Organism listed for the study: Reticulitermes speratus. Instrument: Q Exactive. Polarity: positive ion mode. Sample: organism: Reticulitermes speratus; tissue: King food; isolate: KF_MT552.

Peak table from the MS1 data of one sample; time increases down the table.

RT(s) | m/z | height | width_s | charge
1232 | 301.201 | 4.5e4 | 159 | -
1232 | 460.291 | 4.3e4 | 52 | -
1234 | 231.159 | 4.2e4 | 42 | -
1236 | 483.300 | 6.5e4 | 17 | -
1236 | 318.154 | 5.8e4 | 23 | -
1236 | 269.063 | 5.0e4 | 63 | -
1236 | 488.286 | 4.5e4 | 38 | -
1236 | 474.379 | 4.2e4 | 21 | -
1237 | 477.223 | 5.7e4 | 276 | -
1237 | 460.254 | 4.8e4 | 23 | -
1239 | 488.251 | 9.1e4 | 13 | -
1239 | 473.333 | 7.9e4 | 8 | -
1239 | 470.279 | 6.2e4 | 19 | -
1239 | 415.264 | 6.2e4 | 10 | -
1239 | 251.200 | 5.2e4 | 49 | -
1239 | 304.287 | 4.7e4 | 12 | -
1239 | 525.305 | 4.7e4 | 10 | -
1239 | 343.164 | 4.5e4 | 17 | -
1241 | 439.238 | 2.2e5 | 12 | 1
1241 | 504.275 | 1.9e5 | 12 | 1
1241 | 475.321 | 1.8e5 | 10 | 1
1241 | 458.269 | 1.8e5 | 10 | -
1241 | 413.275 | 1.4e5 | 10 | -
1241 | 362.327 | 1.3e5 | 10 | -
1241 | 444.216 | 1.2e5 | 10 | 1
1241 | 345.300 | 1.1e5 | 10 | -
1241 | 494.248 | 1.0e5 | 15 | -
1241 | 512.205 | 7.2e4 | 10 | -
1241 | 524.416 | 5.4e4 | 8 | -
1241 | 497.240 | 4.9e4 | 8 | -
1241 | 327.290 | 4.0e4 | 10 | -
1243 | 367.282 | 1.6e5 | 12 | -
1243 | 351.337 | 9.0e4 | 8 | -
1243 | 317.284 | 7.6e4 | 10 | -
1243 | 329.040 | 5.4e4 | 122 | -
1243 | 348.071 | 5.4e4 | 63 | -
1243 | 416.265 | 4.2e4 | 37 | -
1243 | 572.489 | 4.0e4 | 30 | -
1245 | 678.471 | 8.2e4 | 23 | 1
1245 | 473.132 | 4.9e4 | 52 | -
1245 | 357.236 | 4.3e4 | 23 | -
1247 | 527.859 | 2.3e5 | 12 | -
1247 | 455.334 | 1.8e5 | 12 | -
1247 | 378.978 | 1.8e5 | 10 | -
1247 | 251.143 | 1.0e5 | 208 | -
1247 | 433.352 | 8.4e4 | 10 | -
1249 | 360.991 | 1.5e5 | 12 | -
1249 | 229.180 | 1.4e5 | 11 | -
1249 | 304.187 | 9.4e4 | 51 | -
1249 | 227.070 | 8.2e4 | 172 | -
1249 | 341.305 | 7.2e4 | 10 | -
1251 | 245.175 | 2.3e5 | 11 | 1
1251 | 242.211 | 1.7e5 | 10 | -
1251 | 250.178 | 1.1e5 | 10 | -
1251 | 387.170 | 9.3e4 | 10 | -
1251 | 287.205 | 8.2e4 | 62 | -
1251 | 286.238 | 7.1e4 | 11 | -
1251 | 350.305 | 6.9e4 | 10 | -
1251 | 260.194 | 6.5e4 | 14 | -
1251 | 477.390 | 6.3e4 | 7 | -
1251 | 431.385 | 6.2e4 | 8 | -
1251 | 352.321 | 5.8e4 | 9 | -
1251 | 266.173 | 5.6e4 | 10 | -
1251 | 241.180 | 5.4e4 | 16 | -
1253 | 340.321 | 1.5e5 | 10 | -
1253 | 227.164 | 1.3e5 | 10 | -
1253 | 227.212 | 9.5e4 | 10 | -
1253 | 343.284 | 9.4e4 | 33 | -
1253 | 533.341 | 6.5e4 | 76 | 2
1253 | 268.227 | 5.8e4 | 9 | -
1253 | 452.270 | 5.5e4 | 8 | -
1253 | 223.988 | 5.0e4 | 25 | -
1253 | 676.298 | 4.3e4 | 88 | -
1255 | 471.301 | 1.7e5 | 11 | -
1255 | 491.457 | 9.0e4 | 10 | -
1255 | 328.321 | 5.6e4 | 15 | -
1257 | 490.332 | 9.8e4 | 15 | -
1259 | 540.163 | 4.7e4 | 38 | -
1259 | 332.280 | 4.1e4 | 26 | -
1261 | 349.997 | 4.8e4 | 26 | -
1261 | 262.069 | 4.2e4 | 26 | -
1263 | 414.173 | 6.1e4 | 42 | -
1263 | 490.317 | 4.3e4 | 24 | -
1263 | 438.233 | 4.0e4 | 22 | -
1265 | 518.405 | 8.1e4 | 9 | -
1265 | 476.249 | 4.8e4 | 55 | -
1267 | 351.337 | 6.2e4 | 10 | -
1268 | 304.311 | 8.2e4 | 50 | -
1268 | 317.284 | 4.9e4 | 10 | -
1268 | 295.003 | 4.2e4 | 72 | -
1270 | 457.286 | 5.7e4 | 9 | -
1270 | 300.025 | 4.9e4 | 83 | -
1270 | 474.309 | 4.1e4 | 9 | -
1272 | 308.294 | 6.7e4 | 19 | -
1272 | 329.121 | 6.0e4 | 20 | -
1273 | 395.388 | 6.3e4 | 34 | -
1275 | 412.415 | 9.1e4 | 53 | -
1275 | 528.462 | 5.5e4 | 96 | -
1275 | 394.207 | 4.4e4 | 102 | -
1275 | 321.206 | 4.1e4 | 20 | -
1275 | 578.317 | 4.0e4 | 21 | -
1277 | 548.307 | 4.2e4 | 9 | -
1279 | 628.195 | 2.1e5 | 13 | 1
1279 | 246.101 | 1.2e5 | 241 | -
1279 | 287.238 | 6.3e4 | 38 | -
1279 | 237.164 | 4.6e4 | 257 | -
1279 | 302.196 | 4.1e4 | 142 | -
1281 | 324.202 | 4.4e4 | 82 | -
1283 | 373.963 | 8.0e4 | 19 | -
1283 | 392.994 | 7.8e4 | 10 | -
1283 | 506.296 | 6.7e4 | 92 | -
1283 | 612.504 | 4.2e4 | 8 | -
1285 | 243.019 | 2.2e5 | 243 | -
1285 | 350.982 | 1.7e5 | 10 | -
1285 | 262.050 | 1.5e5 | 112 | -
1285 | 350.946 | 1.4e5 | 10 | -
1285 | 589.249 | 1.0e5 | 22 | -
1285 | 492.281 | 8.7e4 | 28 | -
1285 | 334.959 | 8.7e4 | 6 | -
1285 | 364.986 | 8.2e4 | 8 | -
1285 | 357.236 | 7.0e4 | 23 | -
1285 | 272.149 | 5.1e4 | 63 | -
1285 | 488.395 | 5.1e4 | 64 | -
1285 | 532.312 | 4.7e4 | 21 | -
1285 | 480.281 | 4.6e4 | 61 | -
1285 | 354.932 | 4.4e4 | 21 | -
1285 | 328.011 | 4.2e4 | 101 | -
1287 | 636.423 | 8.3e4 | 21 | -
1287 | 285.154 | 6.0e4 | 53 | -
1287 | 652.412 | 5.7e4 | 32 | -
1287 | 425.305 | 5.1e4 | 11 | -
1289 | 657.561 | 1.8e5 | 8 | 1
1289 | 457.158 | 1.4e5 | 158 | -
1289 | 428.295 | 1.2e5 | 8 | -
1289 | 430.274 | 1.0e5 | 11 | -
1289 | 469.306 | 9.5e4 | 11 | -
1289 | 419.331 | 9.3e4 | 8 | -
1289 | 393.220 | 8.8e4 | 11 | -
1289 | 518.406 | 8.5e4 | 6 | -
1289 | 443.269 | 6.7e4 | 10 | -
1289 | 510.291 | 5.1e4 | 123 | -
1289 | 464.286 | 4.8e4 | 16 | -
1289 | 799.484 | 4.6e4 | 10 | -
1291 | 411.243 | 1.6e5 | 11 | -
1291 | 400.215 | 1.2e5 | 11 | -
1291 | 402.213 | 8.4e4 | 26 | -
1291 | 486.452 | 8.0e4 | 62 | -
1291 | 462.301 | 5.3e4 | 8 | -
1291 | 390.249 | 5.0e4 | 30 | -
1291 | 355.284 | 5.0e4 | 107 | -
1291 | 302.160 | 4.5e4 | 82 | -
1293 | 436.218 | 5.2e4 | 32 | -
1293 | 304.199 | 5.1e4 | 19 | -
1295 | 474.270 | 4.4e4 | 54 | -
1295 | 313.028 | 4.1e4 | 35 | -
1297 | 294.149 | 9.5e4 | 42 | -
1297 | 297.083 | 4.5e4 | 47 | -
1299 | 464.394 | 1.7e5 | 13 | -
1299 | 304.272 | 1.5e5 | 407 | -
1299 | 220.039 | 1.3e5 | 33 | -
1299 | 535.277 | 8.3e4 | 8 | -
1299 | 522.241 | 6.6e4 | 9 | -
1299 | 688.200 | 4.9e4 | 190 | -
1299 | 474.307 | 4.7e4 | 30 | -
1299 | 484.275 | 4.1e4 | 53 | -
1299 | 329.121 | 4.0e4 | 39 | -
1301 | 517.368 | 2.0e5 | 11 | 1
1301 | 360.991 | 1.6e5 | 19 | -
1301 | 501.327 | 1.1e5 | 13 | -
1301 | 532.269 | 9.9e4 | 9 | -
1301 | 289.990 | 6.0e4 | 26 | -
1301 | 534.294 | 5.0e4 | 13 | -
1301 | 315.180 | 4.1e4 | 97 | -
1303 | 336.008 | 7.1e4 | 35 | -
1303 | 304.313 | 6.1e4 | 22 | -
1303 | 384.347 | 4.6e4 | 30 | -
1303 | 624.236 | 4.1e4 | 26 | -
1303 | 349.997 | 3.9e4 | 34 | -
1306 | 287.237 | 8.1e4 | 35 | -
1306 | 446.291 | 5.0e4 | 13 | -
1306 | 329.040 | 4.5e4 | 26 | -
1308 | 423.777 | 5.9e4 | 34 | -
1308 | 385.221 | 4.7e4 | 35 | -
1308 | 417.337 | 4.3e4 | 8 | -
1308 | 346.222 | 4.1e4 | 52 | -
1308 | 332.279 | 3.9e4 | 14 | -
1312 | 304.307 | 9.3e4 | 32 | -
1312 | 304.194 | 9.3e4 | 12 | -
1312 | 265.195 | 7.9e4 | 34 | -
1312 | 330.966 | 6.3e4 | 33 | -
1312 | 350.060 | 5.4e4 | 25 | -
1312 | 281.100 | 4.0e4 | 30 | -
1313 | 348.071 | 6.8e4 | 23 | -
1313 | 330.264 | 4.8e4 | 12 | -
1315 | 287.237 | 7.6e4 | 50 | -
1315 | 388.342 | 5.3e4 | 72 | -
1315 | 316.175 | 5.1e4 | 90 | -
1315 | 374.326 | 4.2e4 | 51 | -
1315 | 231.971 | 4.1e4 | 28 | -
1315 | 341.195 | 4.0e4 | 39 | -
